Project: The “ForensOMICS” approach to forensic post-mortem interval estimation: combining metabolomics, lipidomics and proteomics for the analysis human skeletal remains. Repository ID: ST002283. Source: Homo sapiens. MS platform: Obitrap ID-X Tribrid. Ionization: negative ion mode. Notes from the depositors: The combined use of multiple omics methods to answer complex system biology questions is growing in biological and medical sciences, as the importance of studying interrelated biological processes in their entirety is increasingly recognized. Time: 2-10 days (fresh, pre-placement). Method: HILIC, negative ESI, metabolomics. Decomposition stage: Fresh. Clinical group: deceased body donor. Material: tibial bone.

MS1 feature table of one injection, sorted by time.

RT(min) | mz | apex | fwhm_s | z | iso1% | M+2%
2.40 | 780.530 | 4.7e4 | 25 | - | - | -
2.41 | 447.062 | 2.4e5 | 6 | 1 | 31 | 22
2.41 | 592.292 | 2.4e5 | 6 | 1 | 27 | -
2.41 | 470.347 | 2.3e5 | 6 | 1 | 30 | -
2.41 | 394.331 | 2.0e5 | 5 | 1 | 30 | -
2.41 | 733.134 | 1.1e5 | 6 | 1 | 55 | 43
2.41 | 909.626 | 8.5e4 | 10 | 1 | 53 | -
2.41 | 741.513 | 8.4e4 | 7 | 1 | 57 | -
2.41 | 679.440 | 7.6e4 | 38 | - | - | -
2.41 | 657.136 | 6.9e4 | 6 | - | - | -
2.41 | 740.500 | 5.5e4 | 23 | - | - | -
2.41 | 872.610 | 5.2e4 | 12 | - | - | -
2.41 | 661.283 | 5.2e4 | 6 | - | - | -
2.41 | 870.599 | 4.7e4 | 18 | - | - | -
2.41 | 570.337 | 4.5e4 | 15 | - | - | -
2.42 | 692.446 | 1.0e5 | 5 | - | - | -
2.42 | 770.547 | 5.0e4 | 8 | - | - | -
2.42 | 890.605 | 4.8e4 | 13 | - | - | -
2.43 | 530.300 | 2.1e5 | 8 | 1 | 32 | 36
2.43 | 1103.646 | 1.8e5 | 5 | 1 | 64 | -
2.43 | 670.286 | 1.7e5 | 6 | 1 | 31 | -
2.43 | 721.487 | 1.5e5 | 15 | - | - | -
2.43 | 1171.633 | 1.1e5 | 5 | 1 | 55 | -
2.43 | 880.620 | 8.7e4 | 9 | - | - | -
2.43 | 658.136 | 5.4e4 | 5 | - | - | -
2.43 | 625.306 | 5.2e4 | 9 | - | - | -
2.43 | 443.347 | 1.2e5 | 6 | 1 | 34 | -
2.43 | 557.319 | 1.1e5 | 8 | 1 | 27 | -
2.43 | 660.279 | 1.1e5 | 7 | - | - | -
2.43 | 839.585 | 1.1e5 | 20 | - | - | -
2.43 | 598.287 | 1.0e5 | 8 | 1 | 24 | -
2.43 | 425.325 | 9.4e4 | 8 | - | - | -
2.43 | 738.273 | 8.8e4 | 6 | 1 | 43 | -
2.43 | 536.790 | 8.2e4 | 4 | - | - | -
2.43 | 682.258 | 8.0e4 | 9 | - | - | -
2.43 | 852.588 | 7.5e4 | 9 | - | - | -
2.43 | 540.167 | 6.1e4 | 5 | - | - | -
2.43 | 895.611 | 5.0e4 | 12 | 1 | 89 | -
2.44 | 635.335 | 2.1e5 | 7 | - | - | -
2.44 | 637.430 | 1.2e5 | 8 | 1 | 44 | -
2.44 | 855.615 | 1.1e5 | 8 | 1 | 46 | -
2.44 | 767.528 | 1.0e5 | 15 | 1 | 65 | -
2.44 | 1129.661 | 9.7e4 | 5 | 1 | 54 | -
2.44 | 678.309 | 5.7e4 | 6 | - | - | -
2.44 | 1088.693 | 4.8e4 | 5 | - | - | -
2.45 | 631.440 | 2.2e5 | 6 | - | - | -
2.45 | 879.616 | 1.8e5 | 9 | - | - | -
2.45 | 361.273 | 1.3e5 | 10 | - | - | -
2.45 | 493.068 | 1.2e5 | 9 | 1 | 40 | -
2.45 | 899.604 | 5.4e4 | 20 | - | - | -
2.45 | 794.546 | 5.2e4 | 8 | - | - | -
2.45 | 812.558 | 4.5e4 | 7 | - | - | -
2.45 | 843.564 | 4.4e4 | 6 | - | - | -
2.46 | 556.316 | 7.7e4 | 6 | - | - | -
2.46 | 520.264 | 7.0e4 | 5 | - | - | -
2.46 | 439.352 | 5.2e4 | 5 | - | - | -
2.47 | 618.307 | 7.7e4 | 7 | - | - | -
2.47 | 1087.690 | 6.7e4 | 5 | - | - | -
2.47 | 599.413 | 4.7e4 | 6 | - | - | -
2.48 | 488.282 | 2.5e5 | 5 | 1 | 35 | -
2.48 | 702.318 | 2.3e5 | 7 | 1 | 32 | -
2.48 | 749.591 | 2.3e5 | 5 | 1 | 69 | 26
2.48 | 867.616 | 2.1e5 | 15 | 1 | 59 | -
2.48 | 707.545 | 1.7e5 | 4 | 1 | 44 | -
2.48 | 371.219 | 1.6e5 | 4 | - | - | -
2.48 | 770.306 | 1.3e5 | 5 | 1 | 32 | -
2.48 | 506.323 | 1.3e5 | 6 | - | - | -
2.48 | 823.554 | 1.2e5 | 11 | 1 | 52 | -
2.48 | 629.425 | 1.0e5 | 5 | 1 | 32 | -
2.48 | 602.368 | 1.0e5 | 6 | 1 | 50 | -
2.48 | 632.443 | 8.9e4 | 7 | - | - | -
2.48 | 546.279 | 8.8e4 | 5 | - | - | -
2.48 | 607.471 | 8.8e4 | 3 | - | - | -
2.48 | 763.574 | 8.6e4 | 9 | - | - | -
2.48 | 479.276 | 6.6e4 | 11 | - | - | -
2.48 | 653.426 | 6.4e4 | 13 | - | - | -
2.48 | 875.585 | 6.3e4 | 5 | - | - | -
2.48 | 452.311 | 6.2e4 | 4 | - | - | -
2.48 | 947.606 | 5.6e4 | 6 | - | - | -
2.48 | 917.632 | 5.4e4 | 4 | - | - | -
2.48 | 636.337 | 5.4e4 | 8 | - | - | -
2.48 | 686.295 | 5.4e4 | 3 | - | - | -
2.48 | 696.301 | 5.3e4 | 7 | - | - | -
2.48 | 813.568 | 5.1e4 | 10 | - | - | -
2.48 | 656.443 | 5.1e4 | 11 | - | - | -
2.48 | 677.552 | 5.0e4 | 4 | - | - | -
2.48 | 377.300 | 5.0e4 | 7 | - | - | -
2.48 | 708.274 | 4.9e4 | 4 | - | - | -
2.48 | 381.274 | 4.7e4 | 4 | - | - | -
2.48 | 905.595 | 4.7e4 | 24 | - | - | -
2.48 | 648.431 | 4.6e4 | 7 | - | - | -
2.48 | 609.398 | 4.5e4 | 26 | - | - | -
2.48 | 806.623 | 4.5e4 | 6 | - | - | -
2.49 | 657.456 | 2.3e5 | 7 | 1 | 45 | -
2.49 | 469.351 | 2.0e5 | 6 | - | - | -
2.49 | 793.580 | 1.3e5 | 10 | 1 | 79 | -
2.49 | 437.325 | 1.1e5 | 5 | - | - | -
2.49 | 881.632 | 1.0e5 | 5 | 1 | 36 | -
2.49 | 439.305 | 8.9e4 | 4 | - | - | -
2.49 | 450.333 | 6.6e4 | 8 | - | - | -
2.49 | 403.156 | 6.3e4 | 4 | - | - | -
2.49 | 692.480 | 5.9e4 | 7 | - | - | -
2.49 | 407.315 | 5.4e4 | 4 | - | - | -
2.49 | 877.601 | 5.4e4 | 21 | - | - | -
2.49 | 847.553 | 4.8e4 | 9 | - | - | -
2.49 | 583.213 | 4.7e4 | 21 | - | - | -
2.49 | 539.335 | 4.7e4 | 9 | - | - | -
2.50 | 625.429 | 2.4e5 | 5 | 1 | 33 | -
2.50 | 353.141 | 1.7e5 | 4 | 1 | 27 | -
2.50 | 394.261 | 1.7e5 | 5 | - | - | -
2.50 | 599.378 | 9.4e4 | 7 | - | - | -
2.50 | 545.313 | 5.7e4 | 13 | - | - | -
2.50 | 664.384 | 5.0e4 | 5 | - | - | -
2.50 | 614.267 | 4.9e4 | 5 | - | - | -
2.51 | 755.528 | 2.4e5 | 5 | 1 | 41 | 18
2.51 | 422.326 | 2.2e5 | 5 | - | - | -
2.51 | 367.242 | 2.0e5 | 6 | 1 | 21 | 46
2.51 | 893.632 | 1.8e5 | 13 | 1 | 59 | -
2.51 | 825.570 | 1.4e5 | 13 | - | - | -
2.51 | 416.282 | 1.2e5 | 37 | - | - | -
2.51 | 597.399 | 1.2e5 | 8 | 1 | 42 | -
2.51 | 782.547 | 1.1e5 | 9 | - | - | -
2.51 | 508.348 | 1.1e5 | 6 | - | - | -
2.51 | 849.569 | 9.0e4 | 23 | - | - | -
2.51 | 793.543 | 8.7e4 | 15 | - | - | -
2.51 | 724.504 | 8.0e4 | 8 | - | - | -
2.51 | 799.555 | 6.1e4 | 15 | - | - | -
2.51 | 585.490 | 6.0e4 | 4 | - | - | -
2.51 | 553.333 | 5.6e4 | 8 | - | - | -
2.51 | 369.084 | 5.5e4 | 32 | - | - | -
2.51 | 674.447 | 5.3e4 | 5 | - | - | -
2.51 | 817.542 | 4.8e4 | 9 | - | - | -
2.51 | 1009.584 | 4.6e4 | 4 | - | - | -
2.52 | 592.360 | 2.0e5 | 6 | - | - | -
2.52 | 753.512 | 1.0e5 | 23 | 1 | 53 | -
2.52 | 779.528 | 7.6e4 | 17 | - | - | -
2.52 | 683.421 | 7.0e4 | 10 | - | - | -
2.52 | 451.340 | 6.8e4 | 7 | - | - | -
2.52 | 661.521 | 5.1e4 | 3 | - | - | -
2.52 | 732.440 | 4.7e4 | 17 | - | - | -
2.53 | 537.378 | 1.0e5 | 7 | 1 | 36 | -
2.53 | 877.561 | 5.8e4 | 9 | - | - | -
2.53 | 553.034 | 4.9e4 | 6 | - | - | -
2.53 | 695.435 | 4.9e4 | 13 | - | - | -
2.54 | 781.544 | 2.4e5 | 9 | - | - | -
2.54 | 405.266 | 2.4e5 | 6 | 1 | 25 | -
2.54 | 807.559 | 2.4e5 | 13 | - | - | -
2.54 | 723.502 | 1.4e5 | 11 | - | - | -
2.54 | 674.607 | 1.2e5 | 3 | 1 | 52 | -
2.54 | 530.370 | 9.5e4 | 31 | - | - | -
2.54 | 624.391 | 8.3e4 | 6 | - | - | -
2.54 | 625.393 | 8.0e4 | 9 | - | - | -
2.54 | 579.349 | 7.8e4 | 6 | - | - | -
2.54 | 531.351 | 6.3e4 | 9 | - | - | -
2.54 | 624.591 | 5.9e4 | 2 | - | - | -
2.54 | 423.329 | 5.7e4 | 6 | - | - | -
2.54 | 673.449 | 5.4e4 | 12 | - | - | -
2.54 | 773.485 | 4.9e4 | 11 | - | - | -
2.55 | 433.330 | 1.6e5 | 9 | 1 | 32 | -
2.55 | 623.414 | 8.8e4 | 8 | 1 | 43 | -
2.55 | 878.570 | 8.6e4 | 9 | - | - | -
2.55 | 409.343 | 7.9e4 | 7 | - | - | -
2.55 | 533.455 | 6.0e4 | 2 | - | - | -
2.55 | 848.997 | 5.1e4 | 3 | - | - | -
2.56 | 406.344 | 2.6e5 | 7 | 1 | 27 | 34
2.56 | 613.430 | 1.5e5 | 5 | 1 | 28 | -
2.56 | 683.544 | 5.5e4 | 5 | - | - | -
2.56 | 536.322 | 5.1e4 | 7 | - | - | -
2.57 | 559.471 | 2.3e5 | 5 | 1 | 48 | -
2.57 | 611.505 | 2.2e5 | 5 | 1 | 42 | -
2.57 | 787.748 | 2.0e5 | 5 | 1 | 62 | 13
2.57 | 413.983 | 1.6e5 | 3 | - | - | -
2.57 | 484.360 | 1.6e5 | 6 | 1 | 30 | -
2.57 | 418.784 | 1.6e5 | 5 | - | - | -
2.57 | 552.347 | 1.5e5 | 5 | 1 | 30 | -
2.57 | 748.646 | 1.1e5 | 6 | 1 | 57 | -
2.57 | 464.282 | 1.1e5 | 5 | 1 | 41 | -
2.57 | 725.592 | 1.1e5 | 5 | 1 | 47 | -
2.57 | 884.841 | 1.0e5 | 4 | 1 | 67 | -
2.57 | 530.350 | 9.8e4 | 4 | - | - | -
2.57 | 769.544 | 9.0e4 | 19 | - | - | -
2.57 | 882.737 | 8.4e4 | 4 | 1 | 56 | -
2.57 | 831.560 | 7.4e4 | 11 | - | - | -
2.57 | 810.716 | 6.2e4 | 5 | - | - | -
2.57 | 455.383 | 4.6e4 | 4 | - | - | -
2.58 | 433.363 | 1.6e5 | 6 | 1 | 32 | -
2.58 | 550.349 | 7.3e4 | 7 | - | - | -
2.58 | 507.328 | 5.7e4 | 12 | - | - | -
2.59 | 557.367 | 9.1e4 | 6 | 1 | 30 | -
2.59 | 684.415 | 6.5e4 | 8 | - | - | -
2.60 | 870.737 | 2.2e5 | 5 | 1 | 56 | 20
2.60 | 578.380 | 2.2e5 | 7 | 1 | 33 | -
2.60 | 551.393 | 1.1e5 | 9 | 1 | 39 | -
2.60 | 807.658 | 7.2e4 | 4 | 1 | 43 | -
2.60 | 368.279 | 6.7e4 | 5 | - | - | -
2.60 | 428.311 | 6.1e4 | 5 | - | - | -
2.61 | 896.753 | 2.3e5 | 5 | 1 | 63 | -
2.61 | 372.274 | 1.2e5 | 5 | - | - | -
2.61 | 558.304 | 6.8e4 | 8 | - | - | -
2.61 | 981.683 | 6.0e4 | 14 | - | - | -
